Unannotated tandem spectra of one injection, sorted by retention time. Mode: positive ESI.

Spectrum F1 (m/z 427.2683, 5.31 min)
- 111.1189 | 6
- 211.2058 | 3
- 216.0645 | 6
- 254.2479 | 8
- 255.2571 | 4
- 285.2439 | 100
- 286.1909 | 4
- 286.2494 | 19
- 287.2504 | 3
- 365.2074 | 7
- 408.2553 | 20
- 409.2570 | 10

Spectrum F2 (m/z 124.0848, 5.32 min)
- 84.0431 | 10
- 84.9538 | 5
- 90.9502 | 4
- 124.0869 | 100

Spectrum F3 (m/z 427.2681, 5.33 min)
- 124.0181 | 3
- 142.0289 | 5
- 161.1385 | 4
- 173.0230 | 4
- 216.0709 | 6
- 256.2556 | 3
- 285.1752 | 3
- 285.2455 | 100
- 286.2473 | 29
- 365.2141 | 6
- 408.2542 | 21
- 409.2562 | 6
- 427.2736 | 11

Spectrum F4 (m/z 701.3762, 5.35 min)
- 104.1092 | 4
- 106.1329 | 6
- 120.9685 | 3
- 157.0108 | 5
- 158.9998 | 3
- 184.0702 | 4
- 185.0817 | 3
- 212.0465 | 4
- 216.0901 | 3
- 234.1061 | 3
- 264.2605 | 6
- 272.1781 | 3
- 285.2014 | 3
- 324.9868 | 3
- 325.2970 | 3
- 353.1804 | 3
- 366.0976 | 4
- 386.1934 | 3
- 387.1451 | 3
- 408.0697 | 3
- 409.1308 | 3
- 426.1192 | 3
- 442.9531 | 3
- 443.3436 | 4
- 486.6664 | 4
- 487.7385 | 7
- 539.3181 | 10
- 561.0909 | 4
- 580.2358 | 3
- 584.2101 | 3
- 613.3141 | 3
- 644.0135 | 7
- 645.6766 | 3
- 656.0172 | 3
- 698.4387 | 5
- 701.3731 | 100

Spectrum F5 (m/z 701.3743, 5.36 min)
- 115.0525 | 4
- 133.1045 | 4
- 169.0293 | 3
- 184.0766 | 14
- 233.0290 | 3
- 237.0433 | 3
- 245.0699 | 4
- 246.2271 | 3
- 288.9119 | 3
- 337.2696 | 3
- 353.0455 | 4
- 356.2816 | 3
- 365.2010 | 4
- 368.1458 | 4
- 380.9383 | 4
- 425.2081 | 4
- 439.0661 | 4
- 439.2371 | 4
- 454.1351 | 3
- 507.0103 | 3
- 539.3250 | 5
- 540.3082 | 4
- 563.4415 | 3
- 589.4877 | 4
- 611.3542 | 3
- 614.6102 | 3
- 620.7415 | 3
- 637.6514 | 3
- 640.6110 | 3
- 644.0139 | 15
- 654.3528 | 3
- 654.8290 | 4
- 683.0315 | 5
- 685.4003 | 3
- 698.5410 | 4
- 701.3779 | 100

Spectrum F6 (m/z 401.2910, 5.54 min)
- 80.9485 | 5
- 97.0295 | 4
- 99.0451 | 4
- 105.0712 | 4
- 109.1020 | 7
- 133.9699 | 4
- 135.1175 | 6
- 149.9922 | 5
- 162.9489 | 4
- 169.0193 | 5
- 177.0539 | 11
- 179.0061 | 3
- 179.0749 | 5
- 183.1093 | 5
- 192.9593 | 5
- 227.0969 | 4
- 230.9080 | 4
- 245.9417 | 3
- 254.8928 | 7
- 284.8713 | 7
- 296.9453 | 4
- 303.2010 | 4
- 320.0497 | 4
- 320.9035 | 4
- 329.9038 | 7
- 336.1394 | 5
- 353.2323 | 4
- 353.9640 | 4
- 354.2473 | 6
- 373.0124 | 6
- 381.0257 | 6
- 394.2072 | 5
- 395.2917 | 6
- 399.0836 | 10
- 399.2993 | 9
- 401.2910 | 100

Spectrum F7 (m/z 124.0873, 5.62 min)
- 84.9575 | 8
- 107.0610 | 11
- 114.9580 | 4
- 124.0894 | 100

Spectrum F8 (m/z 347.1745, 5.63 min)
- 95.0849 | 4
- 97.1050 | 3
- 101.0587 | 4
- 128.0793 | 4
- 136.9295 | 3
- 149.0161 | 9
- 150.0368 | 6
- 156.0387 | 8
- 160.9996 | 5
- 177.0134 | 8
- 181.0539 | 5
- 186.0157 | 4
- 192.0299 | 4
- 196.0118 | 5
- 203.0215 | 3
- 209.0034 | 5
- 217.0354 | 3
- 219.0256 | 4
- 219.0418 | 6
- 222.9894 | 3
- 237.9799 | 6
- 251.0311 | 4
- 266.1409 | 9
- 275.1432 | 6
- 279.0391 | 4
- 293.0564 | 6
- 306.0725 | 3
- 311.0640 | 10
- 314.0715 | 5
- 317.9038 | 4
- 318.8585 | 6
- 328.2696 | 4
- 338.1708 | 3
- 343.9513 | 4
- 344.8227 | 4
- 347.1739 | 100

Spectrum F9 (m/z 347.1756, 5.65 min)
- 95.0856 | 5
- 99.1165 | 4
- 130.9986 | 5
- 141.0255 | 5
- 150.0155 | 10
- 156.0316 | 6
- 157.1058 | 5
- 177.0115 | 6
- 182.0347 | 6
- 192.9564 | 7
- 203.0541 | 10
- 209.0356 | 6
- 219.0641 | 11
- 227.0173 | 7
- 244.9422 | 6
- 245.0218 | 5
- 253.1157 | 7
- 264.9944 | 4
- 275.1574 | 11
- 283.0851 | 5
- 288.1695 | 6
- 291.2031 | 6
- 293.0506 | 5
- 294.0544 | 5
- 303.1692 | 5
- 313.2153 | 5
- 331.2236 | 7
- 334.2214 | 5
- 345.2085 | 6
- 347.1748 | 100

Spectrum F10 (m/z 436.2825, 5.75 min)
- 81.0700 | 15
- 123.1156 | 6
- 140.0652 | 6
- 142.0412 | 11
- 152.1121 | 8
- 155.0119 | 8
- 172.9527 | 8
- 184.0737 | 8
- 199.0665 | 7
- 216.0604 | 6
- 225.1619 | 6
- 225.2229 | 5
- 231.0214 | 8
- 264.2571 | 6
- 268.2604 | 15
- 281.2350 | 7
- 282.9100 | 7
- 285.0247 | 6
- 299.2608 | 100
- 311.2201 | 6
- 311.2462 | 7
- 323.2134 | 8
- 334.8957 | 9
- 335.1963 | 14
- 337.1871 | 7
- 362.0934 | 7
- 378.1836 | 8
- 378.3024 | 5
- 386.1476 | 8
- 409.8020 | 5
- 422.1406 | 6
- 422.2662 | 8
- 422.7461 | 5
- 423.0917 | 11
- 436.2813 | 47

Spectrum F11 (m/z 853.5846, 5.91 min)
- 158.1426 | 5
- 180.9599 | 3
- 184.0740 | 6
- 186.0742 | 3
- 207.0988 | 4
- 279.1125 | 3
- 331.1351 | 4
- 335.1818 | 3
- 344.1919 | 3
- 358.8338 | 4
- 399.1057 | 4
- 402.7242 | 4
- 413.0130 | 3
- 439.2169 | 3
- 459.2562 | 3
- 462.2272 | 3
- 482.8542 | 3
- 483.2558 | 3
- 503.2848 | 4
- 510.2600 | 3
- 518.3233 | 8
- 527.8313 | 3
- 540.3264 | 4
- 542.3354 | 9
- 543.3208 | 5
- 551.2004 | 5
- 668.2231 | 3
- 702.1740 | 3
- 749.2581 | 3
- 815.5219 | 3
- 816.1080 | 4
- 820.4592 | 3
- 833.5856 | 3
- 849.6375 | 3
- 851.7050 | 7
- 853.5951 | 100

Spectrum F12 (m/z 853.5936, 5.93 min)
- 104.1083 | 5
- 117.0925 | 3
- 146.9845 | 2
- 158.9955 | 2
- 184.0770 | 6
- 233.1695 | 3
- 238.9035 | 4
- 240.1727 | 2
- 249.1608 | 3
- 255.1982 | 2
- 313.2769 | 5
- 337.2103 | 6
- 337.2771 | 3
- 363.1829 | 3
- 364.3189 | 2
- 431.1882 | 2
- 443.4200 | 3
- 456.3160 | 3
- 459.2148 | 2
- 474.3011 | 4
- 495.8521 | 2
- 496.3304 | 2
- 498.2643 | 2
- 508.7182 | 3
- 518.3279 | 4
- 520.3694 | 3
- 527.3135 | 3
- 543.3306 | 2
- 558.3005 | 3
- 647.1021 | 3
- 668.2792 | 3
- 722.0837 | 2
- 834.0867 | 2
- 840.8633 | 3
- 850.6423 | 6
- 853.5826 | 100

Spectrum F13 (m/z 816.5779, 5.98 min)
- 146.9830 | 15
- 184.0756 | 6
- 313.2752 | 16
- 459.2488 | 26
- 460.2529 | 6
- 518.3251 | 100
- 519.3257 | 16
- 552.5414 | 4

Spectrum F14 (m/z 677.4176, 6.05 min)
- 145.9973 | 5
- 161.0724 | 6
- 177.1114 | 7
- 225.1079 | 6
- 235.1332 | 6
- 264.2682 | 12
- 284.2986 | 6
- 295.2809 | 6
- 310.1982 | 6
- 319.1946 | 6
- 320.2687 | 7
- 337.1104 | 22
- 339.1166 | 6
- 353.6582 | 8
- 365.1396 | 26
- 366.1283 | 7
- 369.1952 | 5
- 391.2459 | 6
- 420.9032 | 7
- 437.1986 | 5
- 452.9987 | 6
- 459.2439 | 6
- 497.2759 | 6
- 536.4969 | 7
- 536.5353 | 8
- 553.7042 | 5
- 573.3726 | 7
- 592.2553 | 6
- 601.1003 | 6
- 624.1465 | 8
- 631.3796 | 7
- 631.4316 | 5
- 635.0918 | 8
- 674.4980 | 5
- 675.5663 | 6
- 677.4156 | 100

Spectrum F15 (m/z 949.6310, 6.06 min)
- 104.1065 | 8
- 184.0742 | 36
- 185.0796 | 3
- 459.2555 | 6
- 478.3328 | 4
- 496.3428 | 100
- 497.3450 | 26
- 498.3522 | 5
- 518.3244 | 4

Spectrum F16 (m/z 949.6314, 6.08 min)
- 104.1071 | 6
- 184.0750 | 32
- 496.2836 | 5
- 496.3435 | 100
- 497.3436 | 19
- 498.3475 | 6

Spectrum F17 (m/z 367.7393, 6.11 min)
- 95.0854 | 16
- 104.1064 | 17
- 112.9949 | 13
- 115.0585 | 12
- 118.9212 | 11
- 136.9343 | 23
- 149.0131 | 15
- 162.9512 | 13
- 167.0460 | 12
- 181.0596 | 12
- 184.0761 | 100
- 198.9661 | 15
- 216.9745 | 12
- 240.0982 | 41
- 246.1300 | 11
- 246.9882 | 17
- 247.2369 | 11
- 259.1699 | 14
- 268.1527 | 11
- 275.1531 | 56
- 276.1629 | 13
- 276.8270 | 14
- 276.8947 | 13
- 277.1588 | 92
- 284.1580 | 12
- 286.1608 | 37
- 293.1649 | 29
- 297.1660 | 32
- 298.1750 | 14
- 306.6719 | 17
- 316.1821 | 16
- 328.1440 | 11
- 331.2163 | 33
- 365.1202 | 11
- 365.1479 | 15
- 366.1393 | 60

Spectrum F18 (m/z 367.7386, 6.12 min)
- 82.0265 | 21
- 104.1088 | 33
- 112.9907 | 14
- 146.0330 | 12
- 149.0098 | 18
- 149.1071 | 13
- 159.1206 | 17
- 162.0109 | 13
- 165.0776 | 16
- 172.9505 | 19
- 180.9597 | 29
- 184.0746 | 100
- 190.9611 | 13
- 215.1896 | 20
- 216.9731 | 14
- 228.9752 | 21
- 241.7804 | 24
- 246.8439 | 16
- 258.0396 | 16
- 273.2542 | 14
- 275.1547 | 51
- 276.7108 | 17
- 276.8483 | 15
- 277.1245 | 12
- 277.1541 | 94
- 286.1584 | 39
- 287.1624 | 13
- 293.1687 | 34
- 295.6743 | 15
- 303.1570 | 41
- 311.1938 | 12
- 313.2054 | 13
- 331.2166 | 15
- 356.2098 | 15
- 365.1418 | 46
- 366.1429 | 16

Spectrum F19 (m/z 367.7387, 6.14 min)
- 106.0508 | 13
- 111.0822 | 13
- 113.0910 | 12
- 123.0409 | 12
- 131.0016 | 12
- 145.0956 | 13
- 148.0932 | 12
- 175.1283 | 13
- 184.0721 | 27
- 215.1661 | 22
- 226.0169 | 13
- 229.1962 | 26
- 240.1097 | 12
- 245.1882 | 12
- 257.1533 | 30
- 258.0504 | 14
- 268.1523 | 28
- 273.0089 | 12
- 275.1534 | 33
- 276.7874 | 18
- 277.1572 | 100
- 283.1506 | 13
- 286.1249 | 15
- 297.1711 | 13
- 333.1807 | 13
- 344.7086 | 18
- 349.2889 | 18
- 365.1383 | 29
- 366.1411 | 29
- 366.1895 | 13

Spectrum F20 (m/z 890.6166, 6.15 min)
- 104.1079 | 13
- 117.0920 | 3
- 175.1355 | 3
- 233.1846 | 3
- 313.2791 | 12
- 413.1006 | 4
- 425.3825 | 4
- 454.2949 | 4
- 459.2512 | 33
- 460.2502 | 5
- 496.3479 | 7
- 515.3198 | 5
- 518.3282 | 100
- 519.3301 | 12
- 520.3235 | 4
- 703.0378 | 3
- 887.6745 | 3

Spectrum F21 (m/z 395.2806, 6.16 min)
- 85.0318 | 9
- 99.1111 | 8
- 101.0723 | 6
- 123.0782 | 7
- 134.0878 | 6
- 154.9372 | 7
- 213.1163 | 7
- 215.1258 | 5
- 229.1219 | 6
- 231.0888 | 9
- 236.0948 | 13
- 286.1492 | 6
- 294.0868 | 6
- 295.1685 | 7
- 297.1574 | 8
- 312.0242 | 5
- 313.9875 | 5
- 337.2012 | 5
- 338.2430 | 5
- 351.2108 | 11
- 353.9681 | 7
- 355.1015 | 6
- 389.0862 | 6
- 393.2749 | 11
- 395.2812 | 100

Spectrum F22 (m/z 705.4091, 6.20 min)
- 104.1048 | 15
- 121.1048 | 9
- 140.0672 | 15
- 184.0747 | 97
- 185.0869 | 10
- 239.2351 | 9
- 240.0314 | 7
- 287.1537 | 7
- 296.0758 | 8
- 311.9648 | 7
- 313.2786 | 14
- 322.1923 | 8
- 368.2988 | 7
- 395.2716 | 8
- 459.2361 | 9
- 473.2982 | 8
- 482.7394 | 11
- 484.2269 | 9
- 493.1563 | 12
- 495.3014 | 10
- 496.3398 | 19
- 507.8063 | 9
- 518.3093 | 7
- 518.3532 | 9
- 526.8064 | 8
- 543.3284 | 21
- 543.3604 | 25
- 544.3553 | 13
- 566.5048 | 8
- 566.5552 | 17
- 567.5524 | 9
- 645.2021 | 10
- 662.5866 | 10
- 703.0720 | 10
- 703.5792 | 19
- 705.4066 | 100

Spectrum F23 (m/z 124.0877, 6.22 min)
- 123.0945 | 17
- 124.0543 | 3
- 124.0875 | 100

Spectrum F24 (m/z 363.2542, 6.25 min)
- 92.0182 | 5
- 97.9885 | 4
- 146.0234 | 6
- 177.0259 | 6
- 177.0510 | 6
- 181.0313 | 9
- 208.8619 | 5
- 232.9857 | 7
- 257.9173 | 7
- 271.1288 | 5
- 283.1180 | 8
- 301.1885 | 8
- 302.2235 | 5
- 313.2787 | 4
- 314.8886 | 8
- 320.0856 | 8
- 339.8478 | 11
- 344.7468 | 9
- 346.3347 | 6
- 361.1409 | 7
- 363.2493 | 100

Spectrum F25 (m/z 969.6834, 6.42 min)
- 104.1039 | 7
- 125.0287 | 6
- 170.0372 | 9
- 184.0720 | 6
- 254.0829 | 7
- 260.9593 | 7
- 313.1859 | 7
- 313.2186 | 5
- 319.0971 | 5
- 323.0905 | 6
- 441.2677 | 6
- 459.2484 | 13
- 460.2577 | 6
- 467.3093 | 7
- 478.1991 | 6
- 491.3035 | 6
- 492.1780 | 6
- 518.3358 | 9
- 520.3560 | 8
- 522.3561 | 16
- 544.3315 | 14
- 561.2469 | 8
- 617.2500 | 6
- 632.3290 | 7
- 652.0652 | 5
- 652.1849 | 7
- 665.3690 | 6
- 785.2197 | 5
- 785.9092 | 6
- 817.3702 | 11
- 857.5816 | 7
- 860.5371 | 6
- 902.4854 | 7
- 965.1415 | 6
- 965.7321 | 16
- 969.6808 | 100

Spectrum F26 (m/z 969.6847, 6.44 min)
- 104.1103 | 88
- 140.0690 | 53
- 164.0754 | 55
- 177.0092 | 70
- 184.0729 | 50
- 214.9329 | 60
- 238.0070 | 55
- 243.0903 | 50
- 256.2173 | 48
- 290.9070 | 53
- 391.1236 | 60
- 407.4154 | 53
- 413.0775 | 48
- 417.3440 | 48
- 470.9450 | 48
- 496.3437 | 48
- 498.2613 | 50
- 518.3279 | 100
- 520.6316 | 48
- 522.3591 | 60
- 598.1890 | 53
- 615.6585 | 70
- 627.1215 | 48
- 629.0312 | 70
- 645.3898 | 48
- 676.4039 | 65
- 760.1051 | 53
- 762.3068 | 48
- 774.5530 | 63
- 789.3793 | 53
- 813.8546 | 85
- 821.5080 | 57
- 955.3433 | 55
- 958.1082 | 82
- 965.7169 | 65
- 965.7840 | 90

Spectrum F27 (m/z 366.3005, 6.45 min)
- 87.0438 | 51
- 125.0581 | 67
- 127.0834 | 47
- 161.1341 | 39
- 184.0744 | 31
- 187.0955 | 63
- 193.1255 | 59
- 237.1153 | 55
- 243.1028 | 39
- 244.0984 | 47
- 248.9726 | 33
- 251.0905 | 100
- 309.1357 | 31
- 309.1989 | 33
- 319.1233 | 65
- 323.2249 | 47
- 326.1172 | 31
- 327.2686 | 53
- 340.0962 | 41

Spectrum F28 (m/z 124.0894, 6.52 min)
- 83.0610 | 2
- 124.0888 | 100

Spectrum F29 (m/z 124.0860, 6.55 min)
- 78.0359 | 2
- 83.0637 | 3
- 84.0424 | 2
- 84.9600 | 2
- 124.0877 | 100

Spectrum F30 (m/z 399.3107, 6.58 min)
- 80.9497 | 2
- 100.1127 | 2
- 101.0710 | 2
- 101.8671 | 1
- 105.0340 | 2
- 115.0912 | 1
- 121.0975 | 1
- 138.9951 | 2
- 159.0117 | 2
- 172.0889 | 1
- 184.0719 | 1
- 229.1616 | 2
- 246.9237 | 2
- 262.8871 | 2
- 277.2149 | 1
- 296.2941 | 1
- 304.2995 | 2
- 311.1994 | 2
- 311.3182 | 2
- 317.2120 | 4
- 337.0208 | 2
- 337.1096 | 1
- 337.1801 | 2
- 337.2396 | 1
- 339.2459 | 2
- 340.2589 | 1
- 355.2199 | 1
- 356.1956 | 2
- 360.0458 | 1
- 368.7593 | 2
- 373.2480 | 2
- 378.7581 | 2
- 388.7945 | 3
- 397.7225 | 2
- 399.3114 | 100

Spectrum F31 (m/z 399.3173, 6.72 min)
- 83.0873 | 3
- 95.0891 | 4
- 132.0910 | 2
- 133.1043 | 2
- 136.1242 | 2
- 139.0374 | 2
- 143.1046 | 2
- 147.1185 | 3
- 148.0878 | 3
- 149.1318 | 4
- 161.1310 | 4
- 162.1361 | 3
- 163.1509 | 3
- 164.1141 | 3
- 175.1507 | 3
- 177.1268 | 2
- 185.0648 | 3
- 197.1312 | 2
- 201.1645 | 3
- 203.1698 | 2
- 210.2534 | 3
- 212.9675 | 2
- 257.2240 | 2
- 271.1127 | 2
- 289.2161 | 2
- 318.2536 | 2
- 331.2596 | 2
- 337.2049 | 3
- 339.2670 | 2
- 351.3038 | 2
- 361.1286 | 2
- 365.2210 | 2
- 397.1868 | 5
- 397.2958 | 4
- 399.3125 | 100

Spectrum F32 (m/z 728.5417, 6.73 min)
- 337.2076 | 5
- 374.2610 | 17
- 374.7635 | 8
- 377.2689 | 100
- 378.2720 | 15
- 551.4005 | 9
- 551.9014 | 5

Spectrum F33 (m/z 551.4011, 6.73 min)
- 149.0125 | 7
- 197.1238 | 5
- 206.1266 | 6
- 243.1455 | 3
- 263.2338 | 3
- 319.1978 | 3
- 337.2081 | 31
- 338.2122 | 4
- 355.2153 | 4
- 374.2619 | 100
- 374.7640 | 59
- 375.2650 | 15
- 394.7752 | 3
- 551.4004 | 5

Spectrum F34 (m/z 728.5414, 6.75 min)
- 337.2092 | 5
- 374.2617 | 17
- 374.7642 | 8
- 377.2692 | 100
- 378.2733 | 16
- 551.4032 | 8
- 551.9023 | 6

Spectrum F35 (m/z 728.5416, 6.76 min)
- 337.2085 | 5
- 374.2617 | 17
- 374.7638 | 8
- 377.2696 | 100
- 378.2733 | 16
- 551.4036 | 7
- 551.9037 | 5

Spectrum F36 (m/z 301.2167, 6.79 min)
- 126.0314 | 9
- 132.0279 | 7
- 139.1101 | 6
- 175.1109 | 6
- 184.0672 | 10
- 185.0719 | 5
- 188.9836 | 7
- 212.1223 | 9
- 233.9187 | 5
- 235.1082 | 5
- 243.0680 | 8
- 244.0986 | 8
- 257.1493 | 5
- 282.2829 | 5
- 299.1473 | 5
- 301.2137 | 100

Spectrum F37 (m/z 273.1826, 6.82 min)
- 87.1107 | 3
- 93.0640 | 3
- 97.0914 | 5
- 132.1175 | 3
- 140.0703 | 3
- 141.0695 | 2
- 149.0188 | 2
- 157.1301 | 3
- 180.1508 | 4
- 185.0717 | 3
- 212.2091 | 3
- 213.2148 | 4
- 224.0938 | 3
- 227.1354 | 2
- 228.1268 | 3
- 229.2242 | 2
- 230.2167 | 4
- 231.1060 | 3
- 248.2073 | 4
- 249.2376 | 2
- 256.2640 | 2
- 271.2397 | 3
- 271.3264 | 4
- 273.1839 | 100

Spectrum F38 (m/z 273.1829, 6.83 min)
- 97.0958 | 8
- 125.1343 | 6
- 129.0573 | 5
- 171.0551 | 8
- 212.2071 | 5
- 230.1227 | 8
- 230.1440 | 23
- 230.2271 | 10
- 231.1259 | 6
- 237.1802 | 9
- 246.7492 | 5
- 250.0218 | 7
- 254.2585 | 10
- 273.1823 | 100

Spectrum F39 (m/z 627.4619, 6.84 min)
- 117.0201 | 7
- 125.9920 | 7
- 126.1034 | 6
- 184.0775 | 8
- 202.0005 | 9
- 205.0400 | 7
- 264.2784 | 7
- 265.1361 | 7
- 270.9365 | 8
- 273.1817 | 100
- 274.1799 | 16
- 279.2303 | 7
- 289.9450 | 12
- 290.9280 | 7
- 292.1940 | 7
- 315.3087 | 7
- 324.2403 | 6
- 337.1061 | 17
- 377.2665 | 41
- 378.2669 | 18
- 378.3077 | 11
- 381.0943 | 7
- 395.9727 | 10
- 399.2577 | 32
- 460.2472 | 7
- 462.9508 | 6
- 503.0048 | 6
- 518.9955 | 8
- 523.3693 | 8
- 569.7595 | 10
- 572.9843 | 7
- 624.0339 | 49
- 625.0397 | 12
- 625.2860 | 17
- 625.3517 | 7
- 627.4595 | 9

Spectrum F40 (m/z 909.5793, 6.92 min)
- 87.0434 | 13
- 88.0466 | 6
- 144.0633 | 7
- 185.9795 | 7
- 198.9095 | 7
- 251.1709 | 7
- 261.1246 | 5
- 264.2722 | 5
- 275.9832 | 7
- 286.0634 | 6
- 303.9546 | 7
- 395.3018 | 7
- 452.3240 | 6
- 454.9376 | 7
- 455.3011 | 8
- 462.2708 | 7
- 480.7485 | 7
- 485.2704 | 7
- 485.3853 | 5
- 508.2229 | 8
- 531.7003 | 12
- 554.3632 | 6
- 569.2737 | 6
- 655.9623 | 5
- 790.4412 | 6
- 805.7364 | 7
- 811.1587 | 6
- 824.5654 | 6
- 839.6581 | 7
- 862.1514 | 6
- 863.4828 | 7
- 863.5590 | 10
- 905.6286 | 9
- 905.6650 | 9
- 906.6484 | 12
- 909.5781 | 100

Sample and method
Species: Homo sapiens
Mass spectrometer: impact
Sample: time: day 18; extract: ethanol-water (9:1); material: feces; method: C18 reverse phase, ESI positive, Maxis Impact HD; clinical group: healthy
Project: Malawi Legume Study
Repository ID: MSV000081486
